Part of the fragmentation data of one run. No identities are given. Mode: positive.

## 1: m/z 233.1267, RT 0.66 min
#m/z	Relative
72.029	56
73.974	55
74.010	639
83.998	103
84.033	150
86.049	999
98.932	52
103.011	109
110.030	128
120.042	514
130.047	56
131.035	69
132.065	163
132.922	142
144.045	264
148.938	65
150.935	205
168.947	51
169.104	56
173.054	79
190.059	87
218.057	179

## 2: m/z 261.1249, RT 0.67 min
#m/z	Relative
83.997	575
84.033	67
85.000	39
86.049	999
87.052	57
98.931	143
102.011	155
110.029	28
112.046	28
116.945	100
120.042	31
129.028	39
129.064	52
130.012	32
132.065	197
134.960	65
143.082	405
144.085	35
152.973	48
157.101	26
197.101	162
243.115	27

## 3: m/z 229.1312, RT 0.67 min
#m/z	Relative
69.018	27
70.014	692
71.017	35
72.029	42
83.997	358
84.034	76
85.000	24
86.049	387
97.032	21
98.017	17
110.030	55
112.044	22
125.032	370
126.033	36
129.063	32
153.069	74
158.056	23
175.086	20
181.068	999
182.070	142
209.067	109
210.071	19

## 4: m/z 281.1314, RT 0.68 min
#m/z	Relative
72.030	66
83.997	29
84.033	87
86.049	44
91.008	151
98.931	77
107.007	50
110.029	39
116.030	38
116.946	47
118.026	31
119.009	186
120.041	178
129.064	170
132.065	74
134.959	36
136.039	999
137.042	94
165.024	54
172.048	29
182.052	29
203.113	37

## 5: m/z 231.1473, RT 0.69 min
#m/z	Relative
69.018	79
70.014	396
71.018	27
72.030	34
74.010	114
83.996	32
84.032	46
86.049	999
87.052	54
112.046	14
118.044	26
129.063	19
132.064	40
132.921	11
142.088	15
148.939	21
150.935	22
169.103	13
172.067	11
175.087	12
187.118	15
229.137	15

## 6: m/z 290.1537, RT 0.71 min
#m/z	Relative
72.031	79
74.010	60
83.997	57
84.033	77
86.049	999
87.052	52
102.012	46
110.029	53
113.031	48
120.026	54
120.041	99
128.070	51
129.064	75
130.011	54
131.045	54
132.064	52
136.039	100
143.082	509
173.098	246
175.080	43
177.057	63
185.135	48

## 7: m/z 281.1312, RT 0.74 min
#m/z	Relative
84.033	95
86.049	46
91.009	235
98.932	80
103.011	60
107.007	27
110.028	30
116.031	97
116.945	52
119.009	228
120.041	217
129.064	139
132.065	32
134.961	28
136.039	999
137.042	88
157.031	31
165.022	27
172.046	44
175.056	97
182.032	46
200.044	79

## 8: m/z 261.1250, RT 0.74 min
#m/z	Relative
83.997	744
84.034	115
86.049	999
87.052	79
98.931	232
102.012	177
110.030	84
112.047	31
116.946	140
120.039	33
129.065	52
130.011	76
130.048	31
132.065	279
134.959	102
143.082	376
144.085	51
152.974	92
156.069	53
194.989	36
197.101	152
243.114	38

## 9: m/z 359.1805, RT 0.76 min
#m/z	Relative
70.014	42
72.030	53
83.996	22
84.033	29
86.013	304
86.049	416
102.011	26
127.048	28
129.065	53
130.012	48
143.083	270
144.086	24
147.043	20
148.026	93
171.045	25
183.083	30
185.136	126
189.059	999
190.063	79
244.109	24
247.107	44
261.123	25

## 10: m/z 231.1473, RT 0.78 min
#m/z	Relative
69.018	110
70.014	359
72.029	29
74.009	45
83.998	17
84.033	36
86.049	999
87.052	25
118.046	20
130.058	10
132.066	14
132.921	17
148.940	16
150.937	13
158.061	11

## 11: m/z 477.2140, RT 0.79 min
#m/z	Relative
83.997	120
86.049	206
102.011	183
118.046	136
140.035	252
148.026	86
159.045	109
168.034	126
183.084	404
185.064	152
187.043	87
189.059	345
203.076	999
204.079	90
213.065	75
217.057	88
229.095	575
230.097	84
231.075	575
247.107	76
259.072	76
360.128	77

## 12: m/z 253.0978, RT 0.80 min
#m/z	Relative
70.013	26
84.033	86
94.019	35
103.011	83
110.030	52
120.041	999
121.044	80
129.065	36
132.922	27
138.019	242
140.033	52
144.046	59
146.025	26
149.026	39
150.936	41
160.043	33
166.056	175
167.058	29
181.067	75
206.057	30
207.089	31
209.107	27

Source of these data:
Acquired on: impact HD
Medium: DSMZ medium 1
Extract: water
Run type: medium control
Setting: growth temperature 30 C
Study: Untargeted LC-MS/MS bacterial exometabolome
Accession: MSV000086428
